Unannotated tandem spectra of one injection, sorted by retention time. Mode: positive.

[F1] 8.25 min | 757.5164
main peaks (15-100%): 263.221 599.502 600.506
other peaks (0-15%): 81.039 83.053 93.039 95.055 97.073 107.057 109.072 121.074 123.091 133.076 135.091 137.106 147.093 149.108 154.987 161.110 163.126 175.129 245.210 264.225 319.249 337.262 597.493 601.511 602.511

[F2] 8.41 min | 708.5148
main peaks (15-100%): 495.264 496.267 551.327 552.329 607.390 608.396 663.455 664.459
other peaks (0-15%): 120.939 163.986 263.225 439.197 440.201 497.269 547.475 553.335 569.459 599.502 609.395 610.401 639.493 640.497 665.465 666.472 705.498 705.539 705.592 708.517

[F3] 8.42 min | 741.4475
main peaks (15-100%): 461.200 741.448
other peaks (0-15%): 95.056 123.091 124.909 132.076 142.923 165.067 377.313 433.303 462.204 463.205 463.279 495.262 551.329 552.330 599.505 600.506 601.512 607.391 608.404 609.404 639.503 663.457 664.463 738.551 739.552 739.588

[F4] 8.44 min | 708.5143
main peaks (15-100%): 495.263 496.266 551.327 552.331 607.391 608.394 663.455 664.459
other peaks (0-15%): 383.134 439.197 440.202 497.265 553.333 554.337 599.503 609.398 610.405 639.496 665.463 666.464 708.516

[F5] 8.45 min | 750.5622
main peaks (15-100%): 88.080 495.264 496.265 551.327 552.330 607.390 608.394 663.454 664.456
other peaks (0-15%): 71.053 86.065 87.024 89.083 90.061 377.307 383.130 439.198 440.198 473.157 497.272 553.333 599.509 609.398 610.400 665.463 747.552 748.558 750.561

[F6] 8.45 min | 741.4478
main peaks (15-100%): 461.199 741.447
other peaks (0-15%): 74.062 124.911 142.924 377.312 433.303 439.205 462.202 463.205 479.209 495.262 496.267 551.326 552.332 553.334 599.505 600.505 601.517 607.390 608.396 639.495 663.458 664.464 665.466 685.443 739.562

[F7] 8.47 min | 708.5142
main peaks (15-100%): 495.262 496.266 551.327 552.331 607.391 608.394 663.454 664.458
other peaks (0-15%): 163.986 383.133 439.199 440.202 497.271 553.333 609.397 665.461 666.468 708.513

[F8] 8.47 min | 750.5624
main peaks (15-100%): 88.081 495.264 496.266 551.327 552.329 607.390 608.394 663.454 664.458
other peaks (0-15%): 71.051 84.050 86.065 87.022 87.061 89.084 90.061 439.196 440.200 473.157 497.269 553.330 609.398 665.460 666.470 747.556 748.555 750.560

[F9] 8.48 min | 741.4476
main peaks (15-100%): 461.200 741.446
other peaks (0-15%): 74.063 76.043 83.029 124.911 142.923 333.190 377.315 378.316 433.303 439.199 462.202 463.205 495.261 496.268 497.267 551.328 552.333 599.502 600.504 607.392 608.392 609.396 639.505 663.452 664.456 685.433

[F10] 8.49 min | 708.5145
main peaks (15-100%): 439.198 495.262 496.265 551.327 552.331 607.391 608.395 663.455 664.458
other peaks (0-15%): 383.136 440.201 497.269 553.333 554.337 599.507 609.398 610.405 665.461 708.514

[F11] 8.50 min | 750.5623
main peaks (15-100%): 88.081 495.262 496.266 551.327 552.332 607.391 608.393 663.456 664.459
other peaks (0-15%): 71.053 86.065 87.025 89.085 90.061 439.196 440.208 473.155 497.271 553.334 609.397 665.461 666.464 747.542 750.561

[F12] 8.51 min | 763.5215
main peaks (15-100%): 101.041
other peaks (0-15%): 89.011 97.046 100.082 102.044 102.098 103.101 104.041 104.078 106.039 495.267 551.327 552.326 602.514 607.390 663.455 664.460 760.600 761.565

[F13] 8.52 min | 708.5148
main peaks (15-100%): 495.263 496.266 551.327 552.330 607.391 608.395 663.455 664.458
other peaks (0-15%): 383.132 439.198 440.201 497.268 553.333 609.398 610.402 665.462 666.466 708.516

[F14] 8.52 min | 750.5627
main peaks (15-100%): 88.081 495.262 496.266 551.328 552.330 607.392 608.394 663.455 664.459
other peaks (0-15%): 71.052 86.064 87.023 89.084 90.060 439.199 440.201 497.273 553.336 609.398 610.400 665.460 666.467 747.553 750.564

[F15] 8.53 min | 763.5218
main peaks (15-100%): 101.041
other peaks (0-15%): 89.011 97.046 99.061 100.082 102.043 102.098 104.041 104.078 106.040 495.263 496.269 551.325 552.330 607.391 663.452 664.460 760.605 761.598

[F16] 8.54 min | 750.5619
main peaks (15-100%): 88.081 495.263 496.266 551.327 552.330 607.391 608.395 663.455 664.458
other peaks (0-15%): 71.051 84.050 85.045 86.065 89.085 90.060 439.199 440.206 473.156 496.205 497.274 553.337 599.504 609.395 665.462 666.461 747.566 748.556 750.561

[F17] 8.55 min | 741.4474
main peaks (15-100%): 461.199 741.448
other peaks (0-15%): 74.062 124.911 142.924 462.203 463.205 495.267 496.267 551.327 552.333 599.501 600.506 607.390 608.396 639.501 663.459 664.460 739.561

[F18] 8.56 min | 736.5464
main peaks (15-100%): 74.063 461.200 551.328 733.577
other peaks (0-15%): 76.043 110.080 122.070 124.911 142.923 333.233 439.198 462.208 495.265 496.268 552.325 599.500 600.506 607.396 608.391 635.459 637.471 639.500 663.457 664.462 733.449 733.661 734.443 734.575

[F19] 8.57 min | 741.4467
main peaks (15-100%): 461.199 741.447
other peaks (0-15%): 74.064 76.043 124.911 142.923 263.222 333.234 379.329 462.203 463.203 495.264 551.327 552.326 599.503 600.503 607.391 608.394 639.500 640.503 663.452 738.590 739.575

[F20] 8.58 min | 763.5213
main peaks (15-100%): 101.041 104.077 760.589 761.575
other peaks (0-15%): 88.081 89.011 99.064 102.043 102.098 106.040 122.067 123.052 154.987 259.223 265.246 315.219 333.229 551.322 601.508 602.520 607.401 662.432 664.494 719.481 759.598 760.418 760.479 761.511

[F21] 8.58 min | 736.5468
main peaks (15-100%): 124.911 142.925 461.198
other peaks (0-15%): 72.047 74.063 76.043 136.912 333.233 334.233 439.198 462.203 477.329 495.263 551.330 552.323 575.500 599.501 607.390 608.401 637.466 639.495 663.447 733.440 733.482 733.572 734.451 734.577 734.631

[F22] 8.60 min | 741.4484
main peaks (15-100%): 461.200 741.448
other peaks (0-15%): 124.911 142.923 462.202 463.210 463.284 551.324 599.502 600.507 639.491 738.590 739.569

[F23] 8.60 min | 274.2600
main peaks (15-100%): 256.246 274.260
other peaks (0-15%): 88.044 102.063 106.057 117.041 155.061 205.080 218.095 230.229 231.118 254.236 255.244

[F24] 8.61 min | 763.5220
main peaks (15-100%): 101.041 760.586 761.571
other peaks (0-15%): 95.054 97.046 98.050 102.097 104.077 123.089 149.111 211.074 283.155 315.220 333.231 335.210 377.305 389.245 409.327 461.196 498.372 551.322 600.513 602.517 607.405 619.465 623.501 749.496 761.459

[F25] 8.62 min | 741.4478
main peaks (15-100%): 461.199 741.448
other peaks (0-15%): 88.080 99.050 124.911 142.924 154.987 261.203 462.201 463.210 463.274 479.204 599.495 600.498 615.501 616.502 639.496 640.496 663.451 664.461 738.444 738.578 739.464 739.544

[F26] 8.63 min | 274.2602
main peaks (15-100%): 256.246 274.261
other peaks (0-15%): 88.046 89.048 102.063 106.059 191.065 230.124 230.231 233.111 254.230 272.136

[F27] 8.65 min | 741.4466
main peaks (15-100%): 461.199 741.448
other peaks (0-15%): 105.043 109.038 118.056 121.075 122.071 124.911 142.923 149.107 173.093 263.226 355.216 461.079 462.203 463.208 463.281 495.261 599.499 600.508 615.495 616.502 639.495 640.483 727.516 738.500 738.584 739.573

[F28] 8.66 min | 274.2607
main peaks (15-100%): 256.248 274.261
other peaks (0-15%): 70.031 88.046 100.046 106.057 155.063 191.063 230.125 230.232 254.235 257.256

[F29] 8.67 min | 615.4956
main peaks (15-100%): 615.495
other peaks (0-15%): 76.043 101.042 104.075 122.072 133.060 333.228 613.512 613.548

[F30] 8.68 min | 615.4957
main peaks (15-100%): 615.494
other peaks (0-15%): 113.034 139.049 149.107 221.116 282.267 333.234 612.529 613.496 613.550

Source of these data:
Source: Clitocybe sclerotoidea
Acquired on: impact HD
Study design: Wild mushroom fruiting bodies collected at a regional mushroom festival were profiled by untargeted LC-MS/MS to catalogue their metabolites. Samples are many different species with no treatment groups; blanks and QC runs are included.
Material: mushroom fruiting body tissue
Extract: methanol
Setting: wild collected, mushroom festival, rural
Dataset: Mount Pisgah Mushrooms 2019 Samples
MassIVE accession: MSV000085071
